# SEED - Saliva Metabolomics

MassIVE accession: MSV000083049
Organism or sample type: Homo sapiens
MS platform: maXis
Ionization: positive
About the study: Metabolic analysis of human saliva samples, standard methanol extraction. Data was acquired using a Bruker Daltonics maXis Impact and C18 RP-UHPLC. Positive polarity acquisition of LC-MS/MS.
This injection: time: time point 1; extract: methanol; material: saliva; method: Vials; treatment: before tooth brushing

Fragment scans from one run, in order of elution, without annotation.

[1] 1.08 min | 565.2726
110.0722[3]
127.0857[5]
155.0833[3]
197.1040[6]
203.0543[100]
204.0600[7]
207.0630[3]
221.0657[15]
266.1169[3]
383.1149[4]
418.1920[4]
446.2035[3]
453.1653[3]
454.6782[2]
463.1777[13]
463.6772[3]
469.6701[3]
470.6919[2]
478.1789[15]
478.2440[3]
478.6844[4]
503.8921[11]
504.2284[12]
504.5600[3]
505.8926[3]
506.7270[2]
514.7303[5]
517.7418[3]

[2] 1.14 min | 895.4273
127.0867[4]
155.0816[5]
244.1298[9]
252.1337[2]
269.1623[2]
323.1740[3]
331.1622[5]
380.1943[5]
437.2143[3]
454.2403[3]
459.2203[2]
498.2314[3]
508.2539[2]
516.2442[2]
541.2739[3]
548.2457[4]
565.2747[11]
566.2757[2]
634.2975[5]
635.2800[6]
636.2841[2]
652.3040[22]
653.3071[8]
741.3525[7]
742.3533[3]
877.4125[2]
878.4045[3]
895.4261[100]

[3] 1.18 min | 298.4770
83.0596[14]
93.0456[10]
95.0605[5]
108.0549[4]
110.0720[100]
112.0758[4]
136.0773[16]
138.1057[4]
155.0869[4]
165.0584[7]
179.0938[5]
202.1094[6]
225.0990[9]
232.1423[4]
277.1432[6]

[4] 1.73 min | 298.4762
93.0433[14]
110.0720[100]
119.0494[5]
136.0756[14]
152.0804[6]
202.1085[13]
207.0850[6]
225.0979[7]
258.1015[6]

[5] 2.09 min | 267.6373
84.0794[7]
91.0534[5]
93.0468[9]
95.0611[7]
110.0720[100]
112.0869[5]
119.0475[6]
131.0040[8]
136.0754[18]
149.0140[8]
176.1202[11]
177.0089[6]

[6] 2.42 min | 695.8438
70.0653[4]
130.0500[3]
147.0771[19]
157.0987[5]
185.0932[6]
186.0869[3]
226.1203[3]
227.1042[5]
243.1565[2]
244.1301[100]
245.1329[16]
271.1529[11]
317.1631[3]
323.1720[2]
325.6723[3]
331.1623[19]
332.1663[4]
374.1986[2]
468.2726[3]
496.2623[5]
525.2892[3]
553.2833[9]
554.2885[3]
574.2840[2]
574.7845[3]
650.3381[4]
687.3359[3]
695.8430[7]

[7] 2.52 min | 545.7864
70.0649[15]
98.0608[3]
110.0710[4]
126.0548[7]
127.0867[83]
128.0908[8]
147.0784[9]
155.0820[100]
156.0839[9]
167.1192[3]
195.1130[8]
224.1417[3]
227.1039[4]
244.1304[19]
245.1344[3]
252.1353[15]
253.1387[4]
323.1725[3]
349.1885[4]
371.6985[6]
420.2215[7]
420.7251[5]
468.7480[9]
469.2497[6]
485.2492[4]
517.2776[5]
537.2792[3]
545.7867[16]

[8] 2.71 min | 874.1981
155.0821[15]
195.1142[12]
197.1038[14]
226.1195[17]
283.1404[13]
380.2291[29]
467.2478[16]
477.2804[17]
496.2675[14]
504.2470[22]
504.5805[15]
599.2988[15]
599.8029[12]
607.8087[14]
608.3116[43]
608.8143[21]
663.3267[15]
663.8244[12]
727.3557[15]
727.8597[14]
755.8662[55]
756.3664[38]
756.8680[16]
797.9240[14]
804.3902[17]
804.8879[14]
836.4340[15]
874.1985[100]

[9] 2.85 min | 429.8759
84.0814[10]
88.0412[6]
110.0720[100]
111.0712[6]
129.1025[11]
136.0778[12]
143.1201[6]
155.0904[6]
156.0771[5]
166.0646[8]
167.0913[8]
176.0771[6]
176.1166[5]
202.1122[6]
208.0727[9]
216.1229[5]
221.1015[5]
225.0963[8]
231.1240[33]
239.1163[8]
244.1308[5]
267.1125[9]
277.1458[6]
297.1470[6]
299.1546[5]
321.1717[5]
378.1770[6]
395.2102[5]

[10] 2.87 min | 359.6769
83.0607[5]
84.0821[11]
86.0973[5]
93.0455[11]
103.0535[11]
110.0716[100]
111.0766[7]
120.0802[31]
121.0850[5]
122.0730[5]
129.1037[11]
136.0757[9]
138.0668[6]
152.0812[7]
155.0923[8]
167.0906[5]
176.0834[7]
176.1192[11]
185.1038[5]
194.0927[5]
197.1068[5]
202.1083[6]
213.1278[5]
215.1143[5]
225.0993[9]
231.1269[12]
244.1271[5]
277.1389[5]

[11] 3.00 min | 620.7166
86.0967[9]
148.0611[5]
181.0627[5]
226.1209[8]
227.0674[5]
245.0782[7]
289.9439[8]
329.9625[5]
331.9544[13]
345.1414[6]
351.9632[8]
353.9557[5]
360.1034[6]
393.9726[22]
395.9667[6]
412.1841[7]
413.9766[14]
415.9738[11]
438.2350[8]
444.2103[5]
455.1783[5]
455.9884[16]
457.9855[8]
475.9955[20]
477.9890[33]
540.0065[100]
541.0084[7]
558.0156[31]

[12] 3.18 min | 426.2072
74.0602[3]
91.0550[4]
110.0724[3]
116.0704[3]
119.0509[7]
120.0823[13]
136.0761[100]
166.0873[25]
174.0908[2]
175.0885[4]
187.1456[15]
192.1028[54]
193.1066[2]
202.0882[6]
215.1394[8]
221.1302[3]
230.0836[4]
231.1131[2]
237.1240[19]
247.1083[2]
249.1243[4]
265.1148[2]
267.1351[14]

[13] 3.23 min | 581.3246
70.0652[10]
195.1137[8]
197.1040[8]
199.1413[5]
213.1392[9]
214.1309[14]
247.1673[11]
261.1643[33]
266.1506[6]
279.1349[100]
280.1385[16]
295.6934[7]
299.2207[8]
309.6913[37]
310.1913[17]
327.2149[28]
328.2179[6]
335.2075[4]
358.2165[15]
358.7191[7]
363.2040[4]
406.7426[4]
407.2433[4]
424.2674[8]
433.1714[4]
521.3212[4]
529.3133[7]
544.2764[5]

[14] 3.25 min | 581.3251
70.0653[13]
126.0553[4]
182.0821[4]
195.1126[9]
197.1046[14]
199.1415[4]
213.1401[11]
214.1306[17]
247.1677[18]
261.1645[41]
266.1544[5]
279.1351[100]
280.1386[18]
295.6926[7]
299.2204[9]
309.1958[4]
309.6909[33]
310.1935[19]
327.2158[35]
328.2182[6]
335.2101[5]
358.2174[10]
358.7174[6]
363.2040[5]
407.2401[4]
424.2667[9]
529.3159[9]
544.2773[6]

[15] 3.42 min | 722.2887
86.0965[6]
133.0607[49]
136.0759[100]
137.0786[9]
171.0414[5]
185.0572[10]
202.0830[5]
213.0520[15]
221.0915[8]
230.0773[15]
231.0632[25]
248.0888[41]
249.1603[12]
251.1047[23]
259.1028[6]
277.1555[6]
278.1161[6]
279.0975[22]
336.1198[19]
337.1224[7]
377.1425[6]
392.1833[5]
393.1416[6]
411.1524[10]
422.1651[12]
471.1915[6]
524.2393[6]
706.8405[6]

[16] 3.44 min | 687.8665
70.0652[5]
155.0825[2]
229.1556[15]
230.1597[2]
233.1279[2]
240.1455[3]
252.1370[4]
268.1413[7]
286.1783[3]
325.1646[2]
358.1862[3]
367.1971[2]
383.2303[6]
434.2314[5]
434.7370[3]
448.2268[2]
480.2827[17]
481.2838[5]
496.7584[6]
497.2588[3]
545.2853[2]
573.7970[2]
618.3099[5]
619.3129[2]
631.3263[7]
631.8259[6]
632.3305[2]
687.8662[100]

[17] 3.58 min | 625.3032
127.0869[2]
136.0767[4]
155.0822[3]
279.1349[8]
336.1553[2]
393.9716[3]
455.9866[3]
475.9944[4]
477.9898[5]
540.0059[14]
541.0098[2]
558.0192[4]
622.0282[100]
623.0318[26]

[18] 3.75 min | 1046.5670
195.1130[3]
226.1192[5]
318.1820[4]
341.1825[5]
415.2343[5]
438.2348[23]
439.2395[6]
484.2930[3]
512.2869[9]
513.2875[4]
535.2873[53]
536.2912[13]
537.2932[3]
609.3398[10]
610.3406[4]
614.3313[6]
632.3403[40]
633.3427[16]
634.3507[4]
706.3917[5]
729.3921[100]
730.3957[42]
731.3969[9]
876.4577[15]
877.4688[6]
931.5004[5]
932.5053[3]
1046.5659[82]

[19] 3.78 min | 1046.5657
195.1152[4]
226.1191[4]
318.1835[4]
341.1847[5]
415.2364[5]
438.2359[20]
439.2378[5]
484.2915[3]
512.2874[10]
517.2790[2]
535.2878[48]
536.2913[13]
581.3452[3]
609.3404[11]
610.3405[4]
614.3310[4]
632.3414[38]
633.3423[12]
706.3954[4]
707.3953[2]
729.3926[100]
730.3955[40]
731.4009[9]
876.4595[13]
877.4637[6]
931.5027[6]
932.5069[3]
1046.5665[93]

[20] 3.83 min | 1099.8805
70.0653[3]
130.0496[4]
138.0564[3]
147.0776[15]
204.0882[3]
226.1197[6]
227.1049[4]
233.1277[3]
244.1300[100]
245.1325[13]
261.1258[4]
354.1786[4]
355.1656[5]
372.1866[5]
389.1821[14]
390.1809[3]
614.2966[5]
615.2872[3]
632.3037[9]
633.3134[3]
758.3762[8]
758.8770[5]
856.4379[11]
856.9362[7]
857.4268[9]
858.4202[3]
1034.0129[3]
1099.8776[2]

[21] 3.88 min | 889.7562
70.0656[4]
101.0710[5]
136.0759[10]
147.0770[15]
183.1508[5]
211.1452[6]
226.1190[16]
227.1033[10]
233.1291[9]
244.1299[100]
245.1328[11]
261.1245[8]
278.1518[6]
354.1780[5]
355.1625[21]
356.1666[4]
374.2092[4]
389.1823[34]
390.1861[8]
486.2357[7]
503.2628[4]
614.2938[11]
615.2920[7]
632.3011[8]
728.3574[4]
857.4164[12]
858.4142[5]
886.3720[6]

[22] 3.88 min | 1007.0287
126.0554[1]
166.0878[1]
226.1188[2]
244.1314[1]
263.1402[4]
264.1433[1]
268.1418[1]
295.1803[1]
323.1728[3]
324.1720[1]
533.3062[1]
578.3141[1]
585.3030[9]
586.3082[3]
665.3697[1]
714.3772[1]
715.3805[1]
762.9027[1]
875.4556[1]
875.9618[1]
876.4672[1]
878.4281[1]
895.4601[1]
932.9970[1]
933.4726[1]
1005.2137[1]
1005.4675[1]
1007.0290[100]

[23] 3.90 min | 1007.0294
70.0667[1]
101.0727[1]
136.0774[2]
169.1314[1]
186.0755[1]
204.0837[2]
226.1204[3]
240.1372[1]
244.1322[1]
263.1398[3]
268.1385[2]
323.1717[3]
325.1679[1]
389.1790[2]
394.2112[1]
536.2942[1]
585.3012[8]
586.3137[2]
714.3831[1]
826.3849[1]
875.4573[2]
875.9609[1]
876.4659[1]
878.4432[1]
1004.9607[2]
1005.0970[1]
1005.4641[2]
1007.0299[100]

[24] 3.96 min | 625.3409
331.9521[2]
338.2036[2]
393.9708[3]
413.9794[2]
415.9704[2]
455.9884[3]
475.9944[3]
477.9892[5]
540.0063[14]
541.0081[3]
558.0167[5]
622.0284[100]
623.0316[28]

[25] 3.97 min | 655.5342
87.0575[5]
91.0550[6]
110.0718[20]
119.0492[9]
120.0831[4]
133.0604[16]
136.0762[100]
137.0819[6]
201.1255[4]
202.0826[9]
202.1092[9]
213.0518[4]
231.0620[12]
241.0934[4]
247.1303[11]
248.0914[17]
250.1179[6]
251.1038[4]
258.1011[13]
259.1017[5]
275.1253[14]
279.1329[7]
377.1467[4]
458.2423[7]
555.2925[4]
580.2383[4]
588.2755[4]
588.7725[5]

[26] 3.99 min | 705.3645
110.0717[25]
136.0758[15]
152.0824[8]
155.0819[22]
166.0632[11]
167.0926[9]
197.1041[23]
207.1248[9]
208.0724[20]
225.0997[100]
226.1021[13]
235.1199[26]
240.1724[9]
245.1864[12]
268.1663[22]
318.1438[7]
372.1671[23]
373.1729[7]
398.1832[12]
399.2605[37]
400.2633[15]
424.7061[15]
501.2089[25]
502.2133[10]
614.2928[22]
615.2966[12]
644.0055[8]
705.3618[25]

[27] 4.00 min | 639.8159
70.0646[4]
136.0752[7]
141.1027[2]
212.1396[2]
217.1349[2]
226.1198[6]
233.1296[3]
252.1349[3]
263.1393[35]
264.1432[3]
323.1734[6]
333.0638[100]
334.0660[12]
335.0569[3]
338.2016[2]
434.2801[3]
462.2723[3]
486.2416[2]
505.3202[3]
533.3151[4]
585.3001[3]

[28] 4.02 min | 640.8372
70.0656[23]
126.0552[5]
129.1017[5]
136.0761[17]
188.1048[9]
209.0932[6]
212.1425[10]
226.1221[9]
233.1308[12]
252.1359[9]
261.1236[8]
263.1392[100]
264.1425[23]
295.1739[6]
323.1733[14]
324.1755[5]
333.0631[5]
337.2216[7]
434.2838[4]
436.2594[9]
462.2694[9]
486.2433[4]
505.3099[12]
533.3074[16]
534.3103[6]
585.3007[11]
586.3116[5]
625.3516[4]

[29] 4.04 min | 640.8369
70.0636[13]
110.0728[8]
120.0808[5]
136.0747[25]
155.0829[8]
195.1122[5]
212.1402[15]
217.1361[5]
226.1201[9]
233.1306[7]
252.1345[12]
261.1252[9]
263.1406[100]
264.1431[20]
265.1505[5]
323.1720[21]
337.2248[9]
397.2209[5]
415.2018[5]
434.2743[8]
436.2606[5]
462.2673[7]
505.3139[16]
506.3126[7]
533.3126[15]
534.3167[8]
585.3022[11]
625.3363[5]

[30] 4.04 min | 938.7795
101.0723[6]
136.0767[17]
147.0759[21]
183.1489[8]
209.0952[6]
211.1451[7]
226.1189[18]
227.1058[13]
233.1299[6]
244.1295[100]
245.1361[9]
261.1271[7]
354.1765[4]
355.1626[28]
356.1681[6]
389.1824[22]
390.1843[7]
486.2235[5]
560.2509[4]
565.2943[4]
614.2966[14]
615.2867[7]
632.3005[7]
728.3646[5]
729.3607[5]
777.3406[6]
857.4174[13]
858.4029[6]

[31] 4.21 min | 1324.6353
136.0756[45]
211.1458[25]
226.1202[51]
227.1042[29]
265.1189[22]
267.1342[74]
355.1608[100]
356.1642[24]
389.1830[63]
517.2437[38]
565.2983[39]
566.2995[24]
614.2976[36]
645.2974[24]
680.3265[25]
680.8286[30]
686.3112[21]
728.3649[43]
729.3611[23]
778.3820[64]
778.8880[61]
779.3907[23]
955.9667[25]
1074.4858[54]
1075.4928[51]
1142.0635[55]
1142.5641[44]
1143.0607[24]

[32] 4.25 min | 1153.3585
70.0658[5]
126.0549[4]
195.1143[6]
279.1348[100]
280.1378[17]
544.2771[9]
641.3293[5]
662.3636[6]
662.8683[5]
818.0972[5]
818.4268[4]
835.4354[11]
836.4385[5]
837.4448[4]
850.4489[5]
875.4597[5]
875.9653[6]
885.4683[6]
885.9704[5]
933.9999[4]
934.4986[5]
982.5220[7]
983.0240[8]
983.5239[5]
1079.5760[12]
1080.0811[13]
1080.5778[9]
1081.0812[5]

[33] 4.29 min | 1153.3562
70.0651[6]
279.1347[100]
280.1377[14]
544.2798[10]
641.3264[5]
662.3619[6]
662.8644[5]
738.3777[4]
785.0748[4]
818.0984[5]
835.4323[10]
836.4383[5]
837.4421[6]
850.4443[5]
875.4590[5]
875.9648[5]
885.4689[7]
885.9789[6]
886.4771[4]
933.9999[6]
934.4984[5]
982.5236[7]
983.0233[8]
983.5200[6]
1079.5798[10]
1080.0781[13]
1080.5774[10]
1081.0729[4]

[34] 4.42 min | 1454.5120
195.1133[4]
226.1198[5]
264.1711[4]
341.1840[6]
420.2266[6]
438.2355[24]
439.2384[7]
517.2777[4]
535.2880[41]
536.2910[14]
614.3289[15]
615.3317[6]
632.3403[28]
633.3428[11]
729.3929[100]
730.3961[47]
731.3973[14]
876.4619[11]
877.4612[6]
1166.8042[5]
1167.0018[7]
1167.2015[5]
1258.9967[7]
1259.3339[7]
1259.6692[6]
1259.9988[5]
1449.0126[4]
1454.5131[72]

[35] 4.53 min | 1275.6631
126.0554[28]
195.1138[30]
233.1296[20]
302.1512[17]
438.2358[33]
535.2885[36]
614.3292[16]
632.3416[26]
696.3708[84]
697.3751[37]
702.3623[16]
729.3934[77]
730.3961[37]
860.9493[17]
1018.5337[28]
1019.5406[18]
1024.5288[32]
1025.5317[20]
1056.8882[27]
1057.2235[34]
1057.5552[22]
1121.2563[36]
1121.5875[80]
1121.9225[100]
1122.2572[89]
1122.5930[50]
1122.9270[24]
1275.6578[31]

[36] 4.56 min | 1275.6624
126.0552[25]
195.1136[34]
233.1291[22]
261.1248[19]
438.2347[36]
533.3093[17]
535.2881[46]
632.3405[25]
696.3726[90]
697.3746[40]
729.3923[77]
730.3950[35]
860.9442[18]
1018.5363[29]
1019.5349[20]
1024.5265[31]
1025.5277[21]
1056.8887[28]
1057.2200[37]
1057.5577[22]
1057.8864[17]
1121.2538[35]
1121.5889[85]
1121.9225[100]
1122.2579[86]
1122.5914[55]
1122.9282[21]
1275.6532[32]

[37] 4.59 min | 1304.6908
195.1138[13]
302.1517[18]
323.1714[13]
341.1811[11]
401.2230[11]
420.2249[11]
438.2384[46]
439.2381[11]
458.2412[11]
535.2869[53]
536.2933[19]
575.3052[12]
614.3293[25]
615.3316[11]
632.3388[38]
633.3434[12]
662.3649[15]
729.3931[100]
730.3969[42]
850.4465[25]
851.4464[11]
876.4564[12]
937.4860[13]
1024.5236[20]
1121.5914[18]
1121.9209[17]
1172.6095[17]
1210.1416[11]

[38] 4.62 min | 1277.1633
126.0554[32]
195.1153[36]
233.1298[41]
261.1230[33]
438.2348[40]
533.3065[23]
535.2877[48]
614.3351[23]
632.3421[33]
696.3712[100]
697.3742[40]
729.3906[93]
730.3969[40]
860.4468[30]
1018.5363[36]
1024.5298[37]
1056.8829[33]
1057.2273[27]
1121.2555[53]
1121.5925[96]
1121.9279[87]
1122.2603[64]
1122.5907[31]
1127.2550[27]
1275.1604[23]
1275.4041[67]
1275.6571[60]
1277.1703[33]

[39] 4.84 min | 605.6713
86.0950[5]
87.0539[7]
91.0564[6]
110.0721[13]
119.0498[12]
133.0607[19]
136.0759[100]
137.0775[16]
156.0769[7]
241.0981[7]
248.0900[8]
249.1613[11]
266.1632[6]
267.1143[6]
279.1015[7]
321.1657[5]
568.9347[6]

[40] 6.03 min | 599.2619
142.9392[18]
144.9359[3]
311.1273[100]
312.1313[17]
313.1228[9]
329.1348[4]
599.2630[7]

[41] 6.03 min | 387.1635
136.9219[100]
138.9183[7]
154.9336[60]
172.9438[42]
174.9412[4]
190.9543[22]
208.9671[11]
225.1505[4]
243.1671[3]
261.1754[5]
305.1105[20]
306.1146[3]
323.1234[14]
341.1317[30]
359.1420[11]
377.1539[4]

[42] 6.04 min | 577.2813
110.0677[3]
142.9394[33]
311.1281[100]
312.1310[13]
313.1254[3]
329.1386[2]

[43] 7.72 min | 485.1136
485.1119[100]

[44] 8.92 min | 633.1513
73.0476[2]
223.0644[7]
224.0649[2]
225.0624[5]
226.0453[2]
268.9945[2]
281.0524[4]
282.0506[1]
283.0496[3]
285.0103[5]
286.0124[4]
287.0089[3]
288.0095[1]
299.0633[4]
300.0624[3]
301.0628[6]
302.0599[1]
341.0261[1]
342.0195[1]
343.0118[2]
355.0697[8]
356.0702[7]
357.0689[13]
358.0701[4]
361.0288[3]
373.0983[2]
431.0862[2]
633.1494[100]

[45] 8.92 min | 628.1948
73.0474[10]
149.0462[9]
167.0569[5]
207.0332[7]
223.0634[49]
224.0659[11]
225.0447[24]
226.0431[6]
266.9995[21]
281.0519[20]
282.0530[6]
285.0101[34]
286.0101[11]
287.0122[5]
297.0825[8]
299.0628[49]
300.0630[9]
341.0223[11]
355.0706[100]
356.0714[39]
357.0684[24]
359.0296[21]
360.0299[7]
371.1012[24]
372.1024[9]
373.0962[5]
429.0898[9]
430.0897[5]

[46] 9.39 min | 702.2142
73.0471[6]
149.0449[10]
184.0742[100]
223.0640[30]
224.0682[6]
225.0441[13]
266.9992[13]
281.0519[16]
285.0109[26]
297.0855[9]
299.0639[31]
300.0632[8]
339.2904[8]
341.0193[17]
342.0197[6]
355.0708[95]
356.0710[30]
357.0713[16]
359.0295[32]
360.0294[9]
361.0280[8]
371.1026[22]
372.1024[7]
373.0945[5]
429.0893[17]
430.0933[9]
431.0863[6]
563.5408[6]

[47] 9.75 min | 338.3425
80.9478[50]
81.0692[43]
102.0903[46]
184.8881[100]
279.1226[41]
338.3427[36]

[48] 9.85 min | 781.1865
146.9820[7]
184.0740[82]
185.0779[4]
223.0634[4]
225.0469[2]
281.0522[3]
285.0124[3]
286.0092[4]
299.0659[5]
300.0615[5]
301.0612[3]
343.0170[2]
355.0687[8]
356.0723[8]
357.0681[12]
358.0705[5]
359.0303[6]
360.0271[3]
361.0253[5]
371.1039[3]
373.1003[3]
389.3040[3]
431.0863[3]
575.5029[3]
597.4841[5]
721.4783[3]
722.4833[3]
781.1863[100]

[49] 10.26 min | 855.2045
73.0479[4]
149.0455[5]
223.0658[12]
225.0497[4]
281.0523[7]
282.0477[4]
285.0108[9]
286.0093[4]
297.0815[3]
299.0638[13]
300.0639[8]
341.0181[7]
343.0173[5]
355.0715[35]
356.0724[29]
357.0685[28]
358.0704[7]
359.0287[10]
360.0316[7]
361.0299[9]
371.1046[12]
372.1031[8]
373.0975[9]
429.0891[4]
430.0908[9]
431.0890[8]
446.1195[3]
855.2060[100]

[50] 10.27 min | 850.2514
149.0462[5]
223.0655[23]
225.0442[6]
239.0935[6]
281.0518[18]
282.0506[5]
285.0113[20]
286.0093[6]
297.0846[7]
299.0649[31]
300.0632[12]
341.0181[20]
342.0199[6]
355.0713[100]
356.0709[31]
357.0686[22]
359.0302[35]
360.0300[8]
361.0275[6]
371.1022[38]
372.1023[12]
373.0980[7]
415.0337[5]
429.0893[20]
430.0876[11]
431.0890[6]
445.1190[14]
446.1218[9]

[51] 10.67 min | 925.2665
223.0659[17]
225.0460[7]
266.9993[6]
281.0546[15]
282.0536[7]
285.0134[10]
286.0121[4]
297.0838[6]
299.0620[26]
300.0645[5]
301.0632[5]
341.0175[17]
355.0727[100]
356.0739[31]
357.0711[21]
358.0689[5]
359.0312[26]
360.0299[11]
361.0268[5]
371.1022[41]
372.1026[16]
373.0946[8]
415.0430[5]
429.0900[36]
430.0921[12]
431.0882[9]
445.1194[13]
446.1223[6]
